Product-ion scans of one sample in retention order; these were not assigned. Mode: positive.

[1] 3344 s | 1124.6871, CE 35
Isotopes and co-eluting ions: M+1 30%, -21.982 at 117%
(899.5784 20); (994.5880 29); (995.6781 66); (1038.6428 42); (1065.5955 420); (1066.6365 999); (1095.8394 19); (1096.7009 29); (1105.6746 92); (1106.6437 263)

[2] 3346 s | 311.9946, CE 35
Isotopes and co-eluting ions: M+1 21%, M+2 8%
(204.0486 164); (206.0117 85); (210.0908 70); (211.1385 54); (246.1218 597); (247.1690 165); (248.0906 318); (269.9399 578); (282.9736 142); (284.0767 999)

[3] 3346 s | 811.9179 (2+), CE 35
(666.2848 121); (680.2636 469); (681.0174 224); (722.8664 104); (736.8204 999); (737.4913 481); (788.5274 245); (793.6780 89); (1165.5269 187); (1222.5879 90)

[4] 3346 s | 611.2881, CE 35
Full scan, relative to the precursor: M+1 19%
(195.1447 131); (366.2357 105); (397.2932 439); (398.2713 946); (399.2595 150); (437.2120 115); (448.2927 427); (449.2604 999); (450.2614 152); (578.2056 316)

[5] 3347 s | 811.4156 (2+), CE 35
(666.0865 125); (680.1046 515); (722.6821 110); (736.6062 999); (737.3922 146); (788.1035 180); (793.1410 70); (1065.4482 76); (1164.5322 150); (1165.5464 91)

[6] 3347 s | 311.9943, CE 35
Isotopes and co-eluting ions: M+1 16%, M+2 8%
(203.9689 205); (205.9899 87); (211.0476 62); (245.2243 59); (246.1000 574); (247.0805 153); (248.0766 320); (269.9013 581); (283.1954 195); (284.1115 999)

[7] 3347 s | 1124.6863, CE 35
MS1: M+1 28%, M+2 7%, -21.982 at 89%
(994.4949 71); (995.5751 70); (1037.5847 27); (1038.6549 35); (1065.6682 925); (1066.6372 999); (1095.6292 31); (1096.6521 38); (1105.6290 196); (1106.6262 254)

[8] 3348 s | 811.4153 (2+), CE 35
(666.1506 129); (680.1307 500); (681.0291 115); (722.6275 120); (736.3102 342); (736.9915 999); (788.6708 209); (1164.5535 130); (1165.5444 131); (1222.5776 74)

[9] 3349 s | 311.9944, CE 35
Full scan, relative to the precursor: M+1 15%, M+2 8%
(177.0469 55); (203.9466 235); (206.0184 93); (210.0790 76); (246.0023 683); (247.0941 185); (248.0676 319); (269.9575 601); (283.2891 191); (284.0715 999)

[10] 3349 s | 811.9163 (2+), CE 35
(666.6255 123); (680.4371 579); (722.8532 119); (736.8605 999); (737.5551 326); (788.5421 237); (794.1246 85); (1164.5664 72); (1165.5826 173); (1166.6475 66)

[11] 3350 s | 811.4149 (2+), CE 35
(666.1164 145); (679.9208 285); (680.5585 425); (722.7709 159); (736.6719 999); (737.3625 398); (788.4269 228); (793.5197 93); (1164.5920 103); (1165.5991 163)

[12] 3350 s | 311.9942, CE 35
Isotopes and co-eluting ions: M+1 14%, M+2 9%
(204.0228 189); (205.9520 100); (211.1262 64); (246.0716 609); (247.0851 220); (248.0467 319); (269.1108 87); (269.9292 456); (283.0218 162); (284.0153 999)

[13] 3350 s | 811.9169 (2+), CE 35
(666.4676 136); (680.2977 385); (681.0260 179); (722.8762 125); (736.4263 149); (737.0891 999); (788.5478 217); (793.7765 76); (1164.7323 76); (1165.6243 134)

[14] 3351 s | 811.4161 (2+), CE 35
(666.5791 92); (680.1649 479); (680.9966 127); (722.6971 98); (736.7073 999); (737.4732 280); (788.4876 221); (793.9720 79); (1164.5387 96); (1165.5535 142)

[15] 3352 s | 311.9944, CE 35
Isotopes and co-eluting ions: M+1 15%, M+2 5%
(203.9955 198); (206.0317 97); (210.1661 70); (246.0598 624); (247.1221 201); (248.0117 303); (269.1393 75); (270.0089 525); (283.2188 207); (284.0989 999)

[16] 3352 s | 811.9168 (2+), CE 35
(666.2134 65); (667.0302 66); (680.1714 318); (680.9775 207); (722.8474 99); (736.9893 999); (737.8885 93); (788.5784 163); (1165.4937 125); (1166.5613 67)

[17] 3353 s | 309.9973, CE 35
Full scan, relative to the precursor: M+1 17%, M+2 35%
(201.9897 77); (204.0265 181); (208.1239 45); (209.1346 57); (244.0635 292); (245.0802 74); (246.0465 549); (247.1167 76); (267.9105 554); (281.9383 999)

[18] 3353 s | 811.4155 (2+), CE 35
(666.1277 121); (679.8670 237); (680.5424 284); (722.6496 134); (736.6005 999); (737.4299 147); (788.0454 185); (1065.4723 75); (1164.5837 162); (1165.5670 107)

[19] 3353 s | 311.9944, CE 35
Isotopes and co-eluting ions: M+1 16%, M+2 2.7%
(177.0991 67); (204.0438 205); (206.0298 89); (211.1197 63); (246.0956 609); (247.0880 162); (248.0468 343); (269.9550 544); (283.2242 172); (284.1034 999)

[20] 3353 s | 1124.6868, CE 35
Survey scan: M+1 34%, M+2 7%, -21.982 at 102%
(994.6176 76); (995.6401 62); (1037.6406 27); (1038.6614 40); (1065.6489 843); (1066.6361 999); (1095.6519 26); (1096.6914 40); (1105.6508 205); (1106.6577 244)

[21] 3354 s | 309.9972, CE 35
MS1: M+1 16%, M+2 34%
(176.9940 50); (202.0499 95); (204.0381 167); (209.0998 61); (244.0054 276); (245.2569 76); (246.0877 581); (247.1925 75); (267.9116 559); (282.0286 999)

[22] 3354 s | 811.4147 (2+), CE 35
(666.1498 115); (680.1254 424); (680.9783 102); (723.0577 97); (736.6551 999); (737.5103 137); (788.1517 175); (1065.4467 67); (1164.5032 135); (1165.5884 119)

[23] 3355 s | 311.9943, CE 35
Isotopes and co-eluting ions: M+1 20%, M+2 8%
(177.0428 63); (203.9920 179); (205.9731 108); (210.1423 54); (211.1775 55); (246.0602 566); (247.0737 127); (248.0403 315); (269.9043 568); (283.9492 999)

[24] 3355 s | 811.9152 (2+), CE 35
(666.2325 126); (680.2473 530); (680.9177 228); (722.8115 140); (736.7979 999); (737.5322 588); (788.3555 218); (789.0045 166); (793.7943 122); (1165.5740 179)

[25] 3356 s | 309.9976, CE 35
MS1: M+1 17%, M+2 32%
(202.0828 80); (204.0403 210); (208.1081 42); (209.1379 65); (244.0515 290); (245.2040 70); (246.0860 529); (247.0422 60); (267.8968 542); (282.0754 999)

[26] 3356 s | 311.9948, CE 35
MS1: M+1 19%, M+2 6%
(177.1383 71); (203.9966 175); (205.9880 107); (211.2176 63); (246.1361 606); (247.1675 168); (248.0922 335); (270.0150 532); (283.0126 141); (283.9746 999)

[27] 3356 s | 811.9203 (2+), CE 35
(666.3250 109); (679.8730 76); (680.5532 486); (722.8444 112); (736.8330 999); (737.5607 282); (788.5294 219); (793.6161 102); (1165.5748 182); (1222.6252 76)

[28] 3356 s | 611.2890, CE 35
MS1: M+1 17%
(195.0914 159); (397.2693 484); (398.2817 965); (399.2590 752); (437.1797 176); (448.2855 461); (449.2311 975); (450.1957 999); (578.2556 141); (579.2589 431)

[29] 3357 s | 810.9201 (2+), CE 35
(665.7640 146); (680.0233 692); (722.5818 179); (736.3053 999); (736.9722 857); (787.8464 161); (788.5847 164); (1164.4851 268); (1165.4917 157); (1221.4830 145)

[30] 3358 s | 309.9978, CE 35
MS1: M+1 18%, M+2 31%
(176.9358 69); (202.0028 99); (204.0092 156); (208.2131 70); (244.1443 300); (245.1359 59); (246.0348 537); (247.1465 89); (267.9974 544); (281.9734 999)

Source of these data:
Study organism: Brassica oleracea var. capitata
Instrument: LTQ-FT (Thermo Fisher Scientific)
This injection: tissue: leaf; organism: Brassica oleracea var. capitata; cultivar: Hatukoi
Project: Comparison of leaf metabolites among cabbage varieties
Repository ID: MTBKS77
